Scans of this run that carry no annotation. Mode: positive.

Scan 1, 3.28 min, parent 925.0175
│ m/z (Th) │ I │
│ 677.9787 │ 78 │
│ 789.9913 │ 101 │
│ 922.0093 │ 1000 │
│ 922.8408 │ 38 │
│ 923.0150 │ 296 │

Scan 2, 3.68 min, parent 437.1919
│ m/z (Th) │ I │
│ 137.9249 │ 85 │
│ 187.0202 │ 69 │
│ 218.0536 │ 97 │
│ 222.0327 │ 69 │
│ 228.9072 │ 69 │
│ 236.0394 │ 101 │
│ 259.0146 │ 73 │
│ 262.0071 │ 69 │
│ 296.8848 │ 79 │
│ 298.9093 │ 73 │
│ 303.1176 │ 152 │
│ 321.2139 │ 85 │
│ 435.2852 │ 61 │
│ 437.1921 │ 1000 │

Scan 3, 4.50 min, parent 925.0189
│ m/z (Th) │ I │
│ 677.9791 │ 46 │
│ 789.9946 │ 115 │
│ 922.0094 │ 1000 │
│ 922.1486 │ 35 │
│ 923.0112 │ 296 │

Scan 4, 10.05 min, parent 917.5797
│ m/z (Th) │ I │
│ 163.1095 │ 153 │
│ 415.1740 │ 1000 │
│ 416.1793 │ 170 │
│ 471.1609 │ 146 │
│ 471.2375 │ 707 │
│ 472.2406 │ 194 │
│ 527.2983 │ 815 │
│ 528.3006 │ 279 │
│ 619.2892 │ 216 │
│ 693.3666 │ 304 │
│ 694.3635 │ 177 │
│ 749.4268 │ 583 │
│ 750.4268 │ 349 │
│ 805.4936 │ 162 │

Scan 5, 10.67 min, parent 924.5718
│ m/z (Th) │ I │
│ 373.2191 │ 49 │
│ 537.2263 │ 130 │
│ 538.2256 │ 105 │
│ 569.2504 │ 46 │
│ 613.2357 │ 45 │
│ 645.2603 │ 95 │
│ 646.2762 │ 95 │
│ 677.9948 │ 64 │
│ 789.9976 │ 52 │
│ 921.5782 │ 68 │
│ 921.8922 │ 59 │
│ 922.0136 │ 1000 │
│ 923.0128 │ 350 │
│ 924.5614 │ 84 │

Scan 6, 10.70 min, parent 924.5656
│ m/z (Th) │ I │
│ 335.2271 │ 59 │
│ 537.2246 │ 241 │
│ 538.2309 │ 49 │
│ 613.2392 │ 149 │
│ 614.2515 │ 44 │
│ 645.2685 │ 115 │
│ 646.2697 │ 107 │
│ 677.9761 │ 37 │
│ 789.9863 │ 35 │
│ 844.5645 │ 52 │
│ 882.8381 │ 52 │
│ 922.0119 │ 1000 │
│ 923.0123 │ 233 │
│ 924.5695 │ 89 │

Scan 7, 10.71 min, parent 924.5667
│ m/z (Th) │ I │
│ 247.2261 │ 73 │
│ 537.2248 │ 349 │
│ 538.2263 │ 218 │
│ 581.2134 │ 103 │
│ 613.2325 │ 206 │
│ 614.2389 │ 81 │
│ 615.2436 │ 83 │
│ 645.2739 │ 204 │
│ 677.9725 │ 79 │
│ 789.9933 │ 145 │
│ 790.9851 │ 93 │
│ 922.0139 │ 1000 │
│ 923.0154 │ 381 │
│ 924.5701 │ 246 │

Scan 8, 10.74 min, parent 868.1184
│ m/z (Th) │ I │
│ 127.0800 │ 57 │
│ 161.1138 │ 57 │
│ 175.1321 │ 81 │
│ 203.1268 │ 60 │
│ 533.2549 │ 191 │
│ 534.2663 │ 68 │
│ 591.3772 │ 66 │
│ 592.2658 │ 241 │
│ 593.1320 │ 60 │
│ 593.2740 │ 1000 │
│ 594.1667 │ 60 │
│ 594.2230 │ 87 │
│ 594.2814 │ 285 │
│ 605.0802 │ 66 │

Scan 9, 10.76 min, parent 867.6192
│ m/z (Th) │ I │
│ 175.1288 │ 88 │
│ 203.1202 │ 115 │
│ 233.1675 │ 80 │
│ 261.1714 │ 101 │
│ 506.9394 │ 69 │
│ 511.3430 │ 78 │
│ 512.8528 │ 80 │
│ 533.2541 │ 105 │
│ 534.2530 │ 113 │
│ 592.2603 │ 147 │
│ 593.2718 │ 1000 │
│ 594.2733 │ 128 │
│ 716.9595 │ 76 │
│ 867.6148 │ 118 │

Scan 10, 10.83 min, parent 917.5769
│ m/z (Th) │ I │
│ 504.2426 │ 181 │
│ 537.2252 │ 165 │
│ 552.2692 │ 387 │
│ 565.2444 │ 676 │
│ 566.2390 │ 206 │
│ 579.1834 │ 188 │
│ 579.2568 │ 1000 │
│ 580.2651 │ 400 │
│ 581.2627 │ 226 │
│ 607.2562 │ 215 │
│ 621.2817 │ 188 │
│ 639.2794 │ 704 │
│ 640.2833 │ 330 │
│ 917.5786 │ 871 │

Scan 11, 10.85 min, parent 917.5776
│ m/z (Th) │ I │
│ 503.2404 │ 297 │
│ 522.2585 │ 133 │
│ 551.2709 │ 191 │
│ 552.2731 │ 327 │
│ 565.2430 │ 442 │
│ 566.2472 │ 145 │
│ 579.2601 │ 835 │
│ 580.2651 │ 743 │
│ 581.2747 │ 185 │
│ 607.2494 │ 283 │
│ 621.2766 │ 147 │
│ 639.2791 │ 1000 │
│ 640.2825 │ 699 │
│ 917.5773 │ 707 │

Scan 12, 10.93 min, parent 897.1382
│ m/z (Th) │ I │
│ 145.0855 │ 48 │
│ 203.1268 │ 124 │
│ 531.2424 │ 53 │
│ 532.2496 │ 51 │
│ 559.2303 │ 80 │
│ 563.2612 │ 108 │
│ 591.1428 │ 56 │
│ 591.2583 │ 1000 │
│ 592.2621 │ 140 │
│ 622.2768 │ 184 │
│ 623.1792 │ 64 │
│ 623.2853 │ 500 │
│ 624.2911 │ 58 │
│ 869.5547 │ 148 │

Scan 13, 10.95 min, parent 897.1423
│ m/z (Th) │ I │
│ 117.0804 │ 83 │
│ 137.1030 │ 66 │
│ 261.1702 │ 110 │
│ 531.2363 │ 147 │
│ 559.2375 │ 132 │
│ 563.2626 │ 101 │
│ 590.2504 │ 87 │
│ 591.1545 │ 68 │
│ 591.2574 │ 1000 │
│ 592.2604 │ 171 │
│ 622.2793 │ 198 │
│ 623.2863 │ 513 │
│ 624.2802 │ 127 │
│ 869.5527 │ 270 │

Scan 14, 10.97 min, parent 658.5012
│ m/z (Th) │ I │
│ 179.0689 │ 367 │
│ 189.0533 │ 216 │
│ 207.0649 │ 282 │
│ 225.0755 │ 1000 │
│ 226.0758 │ 264 │
│ 355.2101 │ 263 │
│ 434.2526 │ 190 │
│ 467.3347 │ 283 │
│ 468.3377 │ 147 │
│ 489.3219 │ 233 │
│ 546.3736 │ 203 │
│ 549.3409 │ 181 │
│ 601.4461 │ 156 │
│ 658.5009 │ 559 │

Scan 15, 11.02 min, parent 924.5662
│ m/z (Th) │ I │
│ 481.2456 │ 76 │
│ 505.2555 │ 109 │
│ 537.2246 │ 360 │
│ 538.2263 │ 122 │
│ 581.2709 │ 95 │
│ 613.2468 │ 161 │
│ 614.2291 │ 87 │
│ 645.2639 │ 159 │
│ 646.2724 │ 103 │
│ 789.9837 │ 91 │
│ 920.5856 │ 130 │
│ 922.0100 │ 1000 │
│ 923.0146 │ 194 │
│ 924.5694 │ 130 │

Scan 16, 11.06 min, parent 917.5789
│ m/z (Th) │ I │
│ 503.2435 │ 215 │
│ 552.2714 │ 246 │
│ 553.2755 │ 136 │
│ 565.2444 │ 383 │
│ 566.2481 │ 163 │
│ 579.2593 │ 707 │
│ 580.2650 │ 439 │
│ 606.2473 │ 178 │
│ 607.2540 │ 450 │
│ 608.2562 │ 141 │
│ 639.2786 │ 413 │
│ 640.2842 │ 221 │
│ 885.5535 │ 157 │
│ 917.5787 │ 1000 │

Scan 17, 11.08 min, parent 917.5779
│ m/z (Th) │ I │
│ 503.2419 │ 199 │
│ 521.2534 │ 157 │
│ 552.2715 │ 265 │
│ 565.2426 │ 362 │
│ 566.2459 │ 154 │
│ 579.2592 │ 861 │
│ 580.2640 │ 401 │
│ 606.2457 │ 162 │
│ 607.2536 │ 440 │
│ 608.2549 │ 151 │
│ 639.2792 │ 530 │
│ 640.2831 │ 234 │
│ 885.5530 │ 151 │
│ 917.5771 │ 1000 │

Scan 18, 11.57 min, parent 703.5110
│ m/z (Th) │ I │
│ 117.0861 │ 48 │
│ 163.0721 │ 43 │
│ 207.0650 │ 51 │
│ 349.1212 │ 47 │
│ 367.1452 │ 62 │
│ 440.2795 │ 55 │
│ 461.2525 │ 67 │
│ 463.2617 │ 60 │
│ 479.2597 │ 113 │
│ 591.3879 │ 354 │
│ 592.3869 │ 107 │
│ 647.4468 │ 59 │
│ 701.1385 │ 50 │
│ 703.5128 │ 1000 │

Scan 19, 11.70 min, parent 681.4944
│ m/z (Th) │ I │
│ 117.0931 │ 290 │
│ 203.1293 │ 202 │
│ 229.1395 │ 147 │
│ 243.1197 │ 143 │
│ 475.3032 │ 171 │
│ 495.2638 │ 714 │
│ 496.2634 │ 310 │
│ 551.2776 │ 306 │
│ 551.3267 │ 909 │
│ 552.3239 │ 595 │
│ 607.3893 │ 778 │
│ 608.3923 │ 187 │
│ 663.4513 │ 1000 │
│ 664.4586 │ 738 │

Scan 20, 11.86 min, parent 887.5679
│ m/z (Th) │ I │
│ 515.2434 │ 115 │
│ 531.2398 │ 307 │
│ 532.2417 │ 120 │
│ 549.2486 │ 252 │
│ 550.2500 │ 146 │
│ 559.2351 │ 241 │
│ 560.2405 │ 118 │
│ 591.2612 │ 1000 │
│ 592.2621 │ 398 │
│ 593.2646 │ 125 │
│ 608.2593 │ 211 │
│ 609.2681 │ 503 │
│ 610.2714 │ 276 │
│ 887.5689 │ 778 │

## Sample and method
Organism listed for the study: Alcyonacea
Instrument: maXis 4G
Preparation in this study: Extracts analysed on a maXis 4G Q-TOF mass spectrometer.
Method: maXis 4G, LC-MS/MS
Project: SIO coral
Keywords: coral
